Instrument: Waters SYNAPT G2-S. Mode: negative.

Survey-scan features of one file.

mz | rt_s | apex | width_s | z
400.074 | 494 | 4.5e2 | 15 | -
371.125 | 494 | 4.2e2 | 28 | -
379.049 | 494 | 3.7e2 | 53 | -
437.222 | 497 | 2.1e3 | 15 | -
300.127 | 497 | 9.0e2 | 24 | -
391.225 | 497 | 4.5e2 | 89 | -
295.119 | 497 | 4.4e2 | 24 | -
340.201 | 497 | 3.8e2 | 24 | -
177.903 | 497 | 3.7e2 | 145 | -
331.268 | 497 | 3.0e2 | 28 | -
230.997 | 497 | 3.0e2 | 28 | -
285.080 | 497 | 2.7e2 | 17 | -
272.883 | 497 | 2.0e2 | 25 | -
371.150 | 502 | 4.6e2 | 20 | -
340.159 | 502 | 4.2e2 | 41 | -
600.322 | 502 | 3.7e2 | 57 | -
816.388 | 502 | 2.6e2 | 20 | -
775.356 | 502 | 2.3e2 | 25 | -
461.253 | 502 | 2.2e2 | 21 | -
451.200 | 506 | 1.3e3 | 25 | 1
363.216 | 506 | 7.8e2 | 33 | -
409.262 | 506 | 3.1e2 | 20 | -
263.129 | 511 | 2.2e3 | 21 | -
381.232 | 511 | 1.6e3 | 33 | 1
792.389 | 511 | 1.5e3 | 93 | -
271.228 | 511 | 1.2e3 | 37 | -
269.212 | 511 | 1.0e3 | 35 | -
557.008 | 511 | 6.1e2 | 122 | -
337.201 | 511 | 3.0e2 | 37 | -
381.231 | 514 | 1.5e3 | 28 | 1
343.247 | 514 | 8.5e2 | 33 | -
439.162 | 514 | 6.1e2 | 25 | -
515.123 | 514 | 3.5e2 | 20 | -
595.289 | 519 | 5.0e2 | 37 | -
500.728 | 519 | 5.0e2 | 40 | -
365.233 | 519 | 3.0e2 | 37 | -
118.933 | 519 | 2.4e2 | 28 | -
264.936 | 519 | 1.8e2 | 25 | -
401.159 | 522 | 4.2e2 | 24 | -
330.900 | 522 | 2.7e2 | 40 | -
837.589 | 522 | 2.6e2 | 15 | -
327.164 | 522 | 2.3e2 | 35 | -
200.987 | 526 | 1.4e3 | 154 | -
323.169 | 526 | 9.3e2 | 53 | -
197.028 | 526 | 2.7e2 | 57 | -
295.228 | 531 | 2.0e3 | 20 | -
345.171 | 531 | 2.0e3 | 20 | -
321.174 | 531 | 1.1e3 | 24 | -
409.247 | 531 | 5.7e2 | 20 | -
525.192 | 531 | 4.2e2 | 65 | -
835.353 | 531 | 2.7e2 | 40 | -
334.011 | 531 | 2.6e2 | 65 | -
367.247 | 534 | 1.6e3 | 12 | -
417.243 | 534 | 3.6e2 | 28 | -
385.120 | 534 | 3.2e2 | 17 | -
773.530 | 534 | 3.1e2 | 42 | -
419.258 | 534 | 2.8e2 | 62 | -
196.099 | 534 | 2.7e2 | 32 | -
279.164 | 539 | 1.9e3 | 25 | 1
459.115 | 539 | 1.4e3 | 17 | -
437.131 | 539 | 9.9e2 | 17 | -
500.225 | 539 | 5.7e2 | 45 | -
475.089 | 539 | 5.1e2 | 24 | -
577.207 | 539 | 4.5e2 | 28 | -
527.102 | 539 | 4.5e2 | 20 | -
252.133 | 539 | 3.1e2 | 45 | -
375.184 | 539 | 2.8e2 | 33 | -
510.222 | 542 | 6.6e2 | 57 | -
313.111 | 542 | 5.9e2 | 20 | -
453.217 | 542 | 4.0e2 | 53 | -
232.925 | 542 | 3.3e2 | 52 | -
275.168 | 542 | 3.1e2 | 29 | -
196.905 | 542 | 2.8e2 | 65 | -
359.186 | 547 | 1.0e3 | 20 | -
423.169 | 547 | 8.5e2 | 49 | -
813.368 | 547 | 6.4e2 | 105 | -
397.169 | 547 | 5.4e2 | 20 | -
188.986 | 547 | 5.2e2 | 142 | -
836.580 | 547 | 4.7e2 | 110 | -
361.164 | 547 | 2.2e2 | 45 | -
369.126 | 547 | 1.9e2 | 45 | -
183.012 | 551 | 2.2e3 | 42 | -
195.906 | 551 | 4.5e2 | 69 | -
451.085 | 551 | 4.1e2 | 45 | -
396.891 | 551 | 4.1e2 | 94 | -
328.904 | 551 | 3.8e2 | 65 | -
289.145 | 551 | 3.3e2 | 33 | -
772.530 | 554 | 4.4e2 | 37 | -
515.128 | 554 | 3.7e2 | 29 | -
194.906 | 559 | 2.2e3 | 134 | -
673.322 | 559 | 1.7e3 | 53 | 1
395.242 | 559 | 1.1e3 | 24 | -
455.187 | 559 | 8.9e2 | 45 | -
377.246 | 559 | 5.5e2 | 77 | -
774.543 | 559 | 4.0e2 | 42 | 1
172.958 | 559 | 4.0e2 | 130 | -
184.917 | 559 | 3.1e2 | 130 | -
127.014 | 563 | 3.3e2 | 52 | -
837.583 | 563 | 3.1e2 | 57 | -
730.819 | 563 | 3.0e2 | 24 | -
778.514 | 563 | 2.4e2 | 125 | -
424.171 | 563 | 2.3e2 | 24 | -
253.051 | 567 | 8.6e2 | 69 | -
457.183 | 567 | 6.8e2 | 49 | -
225.063 | 567 | 3.5e2 | 73 | -
225.113 | 567 | 3.4e2 | 45 | -
337.207 | 567 | 3.2e2 | 32 | -
747.469 | 567 | 2.9e2 | 24 | -
776.500 | 567 | 2.7e2 | 69 | -
185.007 | 567 | 2.4e2 | 33 | -
375.186 | 567 | 2.3e2 | 17 | -
117.929 | 571 | 2.2e3 | 194 | -
333.008 | 571 | 8.3e2 | 130 | -
118.927 | 571 | 8.1e2 | 37 | -
447.145 | 571 | 7.4e2 | 17 | -
377.196 | 571 | 6.1e2 | 29 | -
124.007 | 571 | 5.7e2 | 85 | -
195.051 | 571 | 5.5e2 | 33 | -
111.009 | 571 | 4.9e2 | 60 | -
295.157 | 571 | 3.6e2 | 29 | -
386.933 | 571 | 3.3e2 | 40 | -
179.056 | 571 | 2.5e2 | 37 | -
274.885 | 576 | 1.4e3 | 65 | -
425.257 | 576 | 1.1e3 | 52 | 1
216.854 | 576 | 9.0e2 | 20 | -
114.934 | 576 | 8.9e2 | 90 | -
154.948 | 576 | 7.1e2 | 62 | -
358.847 | 576 | 5.7e2 | 57 | -
176.895 | 576 | 5.4e2 | 93 | -
449.313 | 576 | 5.3e2 | 41 | -
542.829 | 576 | 4.7e2 | 222 | -
263.129 | 576 | 4.6e2 | 57 | -
306.825 | 576 | 4.5e2 | 52 | -
562.808 | 576 | 4.3e2 | 73 | -
100.926 | 576 | 4.2e2 | 40 | -
290.859 | 576 | 4.0e2 | 64 | -
656.885 | 576 | 3.9e2 | 61 | -
578.781 | 576 | 3.5e2 | 70 | -
510.883 | 576 | 3.3e2 | 76 | -
762.775 | 576 | 3.0e2 | 32 | -
782.733 | 576 | 2.5e2 | 61 | -
698.782 | 576 | 2.4e2 | 57 | -
264.856 | 576 | 2.4e2 | 48 | -
376.903 | 576 | 2.1e2 | 25 | -
206.898 | 579 | 1.1e3 | 48 | -
102.957 | 579 | 1.0e3 | 29 | -
409.244 | 579 | 9.8e2 | 44 | -
238.836 | 579 | 9.5e2 | 57 | 1
306.919 | 579 | 9.1e2 | 101 | -
342.873 | 579 | 8.8e2 | 68 | -
410.861 | 579 | 8.0e2 | 17 | -
691.538 | 579 | 7.5e2 | 24 | 1
588.898 | 579 | 6.7e2 | 96 | -
374.907 | 579 | 5.5e2 | 25 | -
458.868 | 579 | 5.4e2 | 116 | -
678.805 | 579 | 5.3e2 | 121 | -
636.817 | 579 | 5.3e2 | 28 | -
222.841 | 579 | 4.7e2 | 68 | -
322.895 | 579 | 4.6e2 | 48 | -
538.883 | 579 | 4.4e2 | 52 | -
390.883 | 579 | 4.4e2 | 29 | -
730.732 | 579 | 4.3e2 | 60 | -
256.845 | 579 | 4.2e2 | 28 | -
594.841 | 579 | 4.0e2 | 85 | -
255.233 | 579 | 3.6e2 | 37 | -
142.996 | 579 | 3.4e2 | 89 | -
204.981 | 579 | 3.0e2 | 65 | -
826.805 | 579 | 2.4e2 | 24 | -
798.797 | 579 | 2.0e2 | 29 | -
333.925 | 579 | 2.0e2 | 32 | -
178.051 | 583 | 1.3e3 | 246 | -
426.833 | 583 | 5.1e2 | 65 | -
272.884 | 583 | 3.6e2 | 45 | -
158.082 | 583 | 3.5e2 | 85 | -
510.796 | 583 | 3.5e2 | 61 | -
690.831 | 583 | 3.3e2 | 43 | -
578.870 | 583 | 3.1e2 | 40 | -
442.809 | 583 | 3.0e2 | 48 | -
324.891 | 583 | 3.0e2 | 28 | -
766.769 | 583 | 2.6e2 | 28 | -
478.849 | 583 | 1.8e2 | 32 | -
353.164 | 588 | 9.2e2 | 17 | -
199.852 | 588 | 3.8e2 | 65 | -
383.153 | 588 | 3.7e2 | 40 | -
315.253 | 588 | 2.4e2 | 28 | -
677.433 | 588 | 2.4e2 | 40 | -
200.859 | 591 | 8.2e2 | 60 | -
129.055 | 591 | 4.0e2 | 35 | -
333.018 | 591 | 2.9e2 | 40 | -
401.912 | 591 | 2.9e2 | 53 | -
151.002 | 591 | 2.7e2 | 109 | -
271.029 | 591 | 2.6e2 | 37 | -
834.759 | 591 | 2.4e2 | 28 | -
494.822 | 596 | 4.8e2 | 53 | -
280.988 | 596 | 4.3e2 | 53 | -
102.932 | 596 | 3.9e2 | 116 | -
197.043 | 596 | 3.6e2 | 93 | -
230.997 | 596 | 2.6e2 | 57 | -
228.980 | 596 | 2.1e2 | 28 | -
134.895 | 599 | 1.8e3 | 93 | -
238.932 | 599 | 1.1e3 | 106 | -
416.879 | 599 | 7.5e2 | 40 | -
240.929 | 599 | 5.8e2 | 53 | -
234.984 | 599 | 5.6e2 | 52 | -
746.704 | 599 | 4.0e2 | 23 | -
402.907 | 599 | 3.9e2 | 52 | -
139.002 | 599 | 3.2e2 | 52 | -
558.803 | 599 | 3.2e2 | 80 | -
225.000 | 599 | 3.1e2 | 28 | -
596.842 | 599 | 2.5e2 | 71 | -
302.972 | 599 | 2.4e2 | 41 | -
280.898 | 599 | 2.2e2 | 33 | -
181.013 | 599 | 2.1e2 | 36 | -
165.979 | 604 | 6.2e2 | 82 | -
526.856 | 604 | 5.8e2 | 40 | -
280.991 | 604 | 4.2e2 | 76 | -
209.079 | 604 | 4.2e2 | 49 | -
170.943 | 604 | 3.9e2 | 117 | -
308.918 | 604 | 3.7e2 | 60 | -
782.745 | 604 | 3.4e2 | 40 | -
798.807 | 604 | 3.3e2 | 28 | -
233.155 | 604 | 3.1e2 | 25 | -
370.958 | 604 | 3.1e2 | 65 | -
544.827 | 604 | 3.1e2 | 36 | -
646.770 | 604 | 2.7e2 | 44 | -
528.854 | 604 | 2.6e2 | 40 | -
135.895 | 604 | 2.4e2 | 48 | -
490.817 | 604 | 2.2e2 | 20 | -
201.859 | 604 | 2.2e2 | 43 | -
101.941 | 604 | 2.0e2 | 52 | -
293.011 | 604 | 1.9e2 | 89 | -
271.064 | 608 | 7.5e2 | 36 | -
460.865 | 608 | 3.1e2 | 85 | -
151.040 | 608 | 1.8e2 | 45 | -
411.183 | 611 | 6.5e2 | 33 | -
184.098 | 611 | 4.8e2 | 217 | -
265.904 | 611 | 3.3e2 | 41 | -
804.735 | 611 | 2.6e2 | 61 | -
274.977 | 611 | 2.2e2 | 40 | -
406.856 | 611 | 2.2e2 | 33 | -
724.874 | 611 | 1.7e2 | 32 | -
246.038 | 616 | 3.5e2 | 68 | -
145.924 | 616 | 3.4e2 | 64 | -
736.747 | 616 | 3.3e2 | 56 | -
680.804 | 616 | 2.8e2 | 61 | -
234.975 | 616 | 2.4e2 | 20 | -
144.923 | 619 | 1.7e3 | 96 | -
128.928 | 619 | 7.9e2 | 128 | -
610.818 | 619 | 5.4e2 | 36 | -
830.757 | 619 | 3.4e2 | 73 | -
280.909 | 619 | 3.3e2 | 36 | -
397.205 | 619 | 3.3e2 | 36 | -
730.817 | 619 | 2.8e2 | 61 | -
515.132 | 619 | 2.6e2 | 51 | -
599.092 | 619 | 2.4e2 | 23 | -
325.110 | 619 | 2.2e2 | 45 | -
154.997 | 619 | 2.2e2 | 23 | -
199.098 | 619 | 2.1e2 | 144 | -
136.892 | 624 | 7.5e2 | 41 | -
236.961 | 624 | 4.2e2 | 108 | -
349.006 | 624 | 3.8e2 | 61 | -
245.978 | 624 | 2.9e2 | 56 | -
222.984 | 624 | 1.7e2 | 56 | -
200.987 | 627 | 6.8e2 | 23 | -
172.098 | 627 | 4.2e2 | 113 | -
228.982 | 627 | 2.7e2 | 15 | -
147.066 | 627 | 1.7e2 | 25 | -
280.906 | 632 | 5.4e2 | 44 | -
141.924 | 632 | 5.0e2 | 53 | -
689.838 | 632 | 2.9e2 | 48 | -
185.007 | 632 | 2.0e2 | 33 | -
181.978 | 632 | 1.7e2 | 28 | -
600.788 | 632 | 1.4e2 | 40 | -
244.976 | 636 | 8.4e2 | 64 | -
655.420 | 636 | 7.9e2 | 20 | -
411.221 | 636 | 6.9e2 | 15 | -
213.039 | 636 | 3.5e2 | 28 | -
212.912 | 636 | 2.8e2 | 88 | -
605.874 | 636 | 2.2e2 | 40 | -
230.997 | 636 | 1.6e2 | 56 | -
672.858 | 639 | 8.0e2 | 116 | -
220.955 | 639 | 7.6e2 | 124 | -
330.175 | 639 | 7.0e2 | 84 | 1
824.806 | 639 | 6.4e2 | 108 | -
764.763 | 639 | 3.1e2 | 69 | -
386.933 | 639 | 3.0e2 | 32 | -
816.780 | 639 | 3.0e2 | 28 | -
179.053 | 639 | 2.9e2 | 51 | -
192.971 | 639 | 2.6e2 | 73 | -
621.847 | 639 | 2.0e2 | 56 | -
637.825 | 639 | 1.8e2 | 56 | -
490.818 | 639 | 1.8e2 | 35 | -
129.019 | 639 | 1.7e2 | 41 | -
752.728 | 639 | 1.6e2 | 41 | -
204.066 | 639 | 1.5e2 | 32 | -
250.965 | 644 | 3.8e2 | 98 | -
204.981 | 644 | 3.0e2 | 32 | -
125.929 | 644 | 2.9e2 | 169 | -
748.791 | 644 | 2.6e2 | 76 | -
296.963 | 644 | 1.9e2 | 28 | -
516.811 | 644 | 1.8e2 | 28 | -
381.197 | 644 | 1.8e2 | 68 | -
128.035 | 644 | 1.5e2 | 40 | -
101.934 | 647 | 9.9e2 | 72 | -
166.997 | 647 | 5.0e2 | 141 | -
134.062 | 647 | 4.8e2 | 61 | -
690.833 | 647 | 3.3e2 | 21 | -
266.932 | 647 | 3.1e2 | 28 | -
402.910 | 647 | 3.0e2 | 33 | -
606.872 | 647 | 2.9e2 | 73 | -
553.860 | 647 | 2.0e2 | 25 | -
820.725 | 647 | 1.9e2 | 69 | -
233.973 | 652 | 1.2e3 | 213 | -
342.144 | 652 | 3.6e2 | 36 | -
642.766 | 652 | 2.6e2 | 64 | -
333.926 | 652 | 2.4e2 | 44 | -
418.881 | 652 | 2.2e2 | 44 | -
674.329 | 652 | 2.0e2 | 40 | -
841.779 | 652 | 1.9e2 | 44 | -
644.758 | 652 | 1.8e2 | 33 | -
586.803 | 652 | 1.6e2 | 28 | -
165.040 | 652 | 1.4e2 | 36 | -
328.128 | 655 | 2.8e2 | 40 | -
350.896 | 655 | 2.6e2 | 60 | -
109.029 | 655 | 2.1e2 | 112 | -
205.938 | 655 | 1.5e2 | 48 | -
834.564 | 660 | 1.4e3 | 15 | -
470.897 | 660 | 3.5e2 | 100 | -
777.144 | 660 | 3.1e2 | 16 | -
741.098 | 660 | 2.6e2 | 36 | -
848.717 | 660 | 2.4e2 | 48 | -
135.895 | 660 | 2.3e2 | 109 | -
481.183 | 660 | 1.5e2 | 25 | -
505.187 | 664 | 1.2e3 | 31 | -
573.174 | 664 | 7.4e2 | 28 | -
793.111 | 664 | 6.0e2 | 20 | -
709.148 | 664 | 5.9e2 | 28 | 1
318.951 | 664 | 3.0e2 | 51 | -
250.960 | 664 | 2.7e2 | 31 | -
842.775 | 664 | 2.6e2 | 69 | -
521.151 | 664 | 2.2e2 | 23 | -
822.723 | 664 | 1.9e2 | 48 | -
136.863 | 664 | 1.7e2 | 53 | -
557.202 | 667 | 1.3e3 | 25 | 1
625.188 | 667 | 1.1e3 | 28 | 1
641.162 | 667 | 1.0e3 | 25 | -
693.177 | 667 | 8.1e2 | 25 | -
479.187 | 667 | 6.3e2 | 23 | -
725.121 | 667 | 6.1e2 | 25 | -
777.134 | 667 | 5.0e2 | 16 | -
473.281 | 667 | 2.6e2 | 16 | -
341.004 | 667 | 2.1e2 | 56 | -
197.029 | 667 | 2.0e2 | 76 | -
422.173 | 667 | 1.8e2 | 28 | -
657.136 | 672 | 4.8e2 | 28 | -
589.139 | 672 | 3.8e2 | 20 | -
692.538 | 672 | 2.9e2 | 44 | -
201.113 | 672 | 2.5e2 | 89 | -
179.056 | 672 | 1.9e2 | 48 | -
809.081 | 672 | 1.9e2 | 28 | -
724.777 | 672 | 1.6e2 | 28 | -
360.130 | 672 | 1.3e2 | 36 | -
237.946 | 675 | 3.6e2 | 36 | -
506.191 | 675 | 3.6e2 | 28 | -
224.998 | 675 | 2.7e2 | 71 | -
379.268 | 675 | 1.8e2 | 20 | -
122.033 | 675 | 1.7e2 | 31 | -
533.241 | 675 | 1.7e2 | 25 | -
491.360 | 680 | 1.7e3 | 89 | 1
347.187 | 680 | 4.6e2 | 76 | -
776.560 | 684 | 1.5e3 | 12 | 1
337.185 | 684 | 2.4e2 | 28 | -
179.036 | 688 | 1.3e2 | 23 | -
354.143 | 692 | 3.5e2 | 64 | -
418.887 | 692 | 3.0e2 | 100 | -
307.195 | 692 | 2.9e2 | 40 | -
382.177 | 695 | 3.9e2 | 68 | -
239.072 | 695 | 3.5e2 | 28 | -
216.944 | 695 | 3.4e2 | 16 | -
299.259 | 695 | 2.6e2 | 53 | -
493.368 | 695 | 1.8e2 | 36 | -
518.817 | 695 | 1.7e2 | 28 | -
397.227 | 700 | 2.1e3 | 35 | 1
361.167 | 700 | 8.0e2 | 36 | 1
137.025 | 700 | 4.2e2 | 16 | -
395.247 | 700 | 3.9e2 | 31 | -
772.529 | 700 | 2.5e2 | 48 | -
528.854 | 700 | 2.0e2 | 23 | -
234.972 | 703 | 4.0e2 | 60 | -
364.867 | 703 | 2.9e2 | 92 | -
124.009 | 703 | 2.3e2 | 20 | -
848.728 | 703 | 2.0e2 | 25 | -
410.315 | 708 | 3.4e2 | 64 | -
838.597 | 708 | 3.0e2 | 36 | -
832.796 | 708 | 2.3e2 | 36 | -
826.804 | 708 | 2.2e2 | 84 | -
758.816 | 708 | 2.2e2 | 64 | -
674.856 | 708 | 1.7e2 | 33 | -
120.057 | 708 | 1.2e2 | 36 | -
250.145 | 712 | 3.4e2 | 233 | -
